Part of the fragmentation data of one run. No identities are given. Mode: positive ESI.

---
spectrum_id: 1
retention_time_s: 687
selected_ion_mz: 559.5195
ions:
  559.1260: 8
  559.4144: 20
  559.5172: 100

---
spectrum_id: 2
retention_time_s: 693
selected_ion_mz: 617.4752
ions:
  393.9752: 6
  413.9779: 4
  455.9917: 4
  475.9904: 6
  477.9874: 6
  540.0090: 20
  558.0215: 5
  559.5201: 100
  560.5222: 35
  561.5228: 7
  614.4358: 7
  615.4328: 4
  615.5756: 14

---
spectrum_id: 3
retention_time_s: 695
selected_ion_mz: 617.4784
ions:
  331.9537: 5
  393.9748: 9
  415.9723: 7
  455.9897: 4
  477.9900: 11
  540.0043: 26
  558.0189: 8
  559.4435: 4
  559.5170: 100
  560.5233: 40
  561.5179: 6
  614.4373: 8
  615.4409: 3
  615.5771: 9

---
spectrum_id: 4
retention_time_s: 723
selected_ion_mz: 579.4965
ions:
  90.9781: 6
  162.0540: 6
  193.0810: 5
  216.9214: 21
  576.4256: 9
  577.4044: 6
  579.4950: 100

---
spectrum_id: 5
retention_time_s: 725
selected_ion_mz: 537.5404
ions:
  184.8861: 7
  216.9216: 14
  281.2973: 11
  282.2804: 100
  283.2827: 20
  299.3114: 8
  300.3048: 11
  318.7962: 12
  363.7938: 6
  381.8043: 6
  408.7892: 12
  426.7990: 16
  453.7829: 10

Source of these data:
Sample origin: Acinonyx jubatus
Instrument: maXis
Preparation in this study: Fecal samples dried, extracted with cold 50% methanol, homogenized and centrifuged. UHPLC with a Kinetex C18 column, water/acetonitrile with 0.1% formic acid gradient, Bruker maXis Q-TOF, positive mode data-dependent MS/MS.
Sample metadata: material: feces; treatment: diet transition phase 2; extract: 50% methanol; method: C18 UHPLC, maXis Q-TOF, positive mode
Dataset: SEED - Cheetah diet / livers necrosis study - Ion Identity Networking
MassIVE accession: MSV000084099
